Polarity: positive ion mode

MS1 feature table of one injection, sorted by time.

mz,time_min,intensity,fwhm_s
467.246,14.36,6.8e1,4
502.198,14.36,5.5e1,4
641.077,14.36,2.7e1,5
493.171,14.36,1.9e1,4
948.458,14.38,2.6e1,6
537.162,14.38,5.5e1,10
507.224,14.38,3.9e1,8
503.188,14.38,3.8e1,16
417.215,14.38,2.8e1,8
539.649,14.38,1.9e1,4
564.512,14.38,1.4e1,6
144.987,14.38,1.3e1,10
290.600,14.39,6.7e1,12
115.973,14.39,2.7e1,4
685.063,14.39,2.6e1,8
101.074,14.39,2.1e1,10
578.154,14.40,5.0e1,14
639.070,14.40,4.8e1,6
313.263,14.40,4.0e1,5
243.879,14.40,3.1e1,4
158.964,14.40,1.7e1,6
618.564,14.40,1.5e1,6
1506.592,14.40,1.4e1,6
263.227,14.41,1.8e1,6
576.506,14.41,1.7e1,5
512.686,14.41,1.4e1,4
512.192,14.42,3.4e1,7
780.754,14.42,1.5e1,2
502.190,14.43,6.1e1,12
542.155,14.43,4.9e1,9
536.147,14.43,3.9e1,3
449.228,14.43,7.5e1,12
291.101,14.44,2.0e1,8
284.903,14.44,1.5e1,4
947.441,14.45,6.9e1,15
271.589,14.45,4.1e1,6
543.148,14.45,3.5e1,5
243.882,14.45,2.8e1,4
1121.286,14.45,2.3e1,10
300.964,14.45,1.4e1,2
270.590,14.46,5.6e1,25
511.691,14.46,3.9e1,8
433.210,14.46,3.7e1,19
493.187,14.46,2.3e1,6
540.647,14.46,2.0e1,4
467.415,14.46,1.5e1,4
537.154,14.47,6.6e1,25
1019.387,14.47,2.5e1,5
554.527,14.47,1.3e1,4
182.961,14.48,3.5e1,9
367.174,14.48,3.2e1,3
485.253,14.49,2.1e1,6
100.018,14.49,1.7e1,12
1504.553,14.49,1.7e1,6
1507.595,14.49,1.3e1,8
1022.367,14.49,6.0e1,20
302.969,14.49,6.0e1,12
352.304,14.49,4.5e1,3
502.698,14.49,2.9e1,9
1503.579,14.49,2.9e1,9
527.196,14.49,2.9e1,8
1023.370,14.50,7.5e1,9
512.193,14.50,5.3e1,8
1009.427,14.50,2.9e1,4
1505.604,14.50,2.2e1,9
786.466,14.50,2.1e1,3
1020.378,14.50,1.9e1,4
949.439,14.50,1.7e1,5
917.439,14.50,1.6e1,6
592.554,14.51,1.4e1,6
290.597,14.52,7.6e1,9
101.076,14.52,2.6e1,5
580.166,14.52,2.5e1,6
497.285,14.52,1.9e1,4
580.542,14.52,1.6e1,4
149.031,14.52,1.5e1,4
449.234,14.53,8.0e1,9
968.487,14.53,3.0e1,6
561.389,14.53,2.9e1,4
513.191,14.53,2.2e1,4
508.450,14.53,1.9e1,5
781.735,14.53,1.7e1,5
680.428,14.53,1.7e1,4
526.474,14.53,1.5e1,5
616.529,14.53,1.3e1,5
1019.358,14.54,2.6e1,7
145.959,14.54,1.9e1,4
142.995,14.54,1.6e1,5
1023.377,14.54,6.4e1,9
291.598,14.54,3.7e1,9
759.442,14.54,3.3e1,7
641.292,14.54,1.7e1,4
758.453,14.55,5.0e1,10
561.373,14.55,4.5e1,6
731.383,14.55,3.9e1,4
536.150,14.55,3.2e1,5
468.449,14.55,1.7e1,7
967.480,14.56,6.9e1,8
705.405,14.56,3.8e1,7
781.272,14.56,2.4e1,4
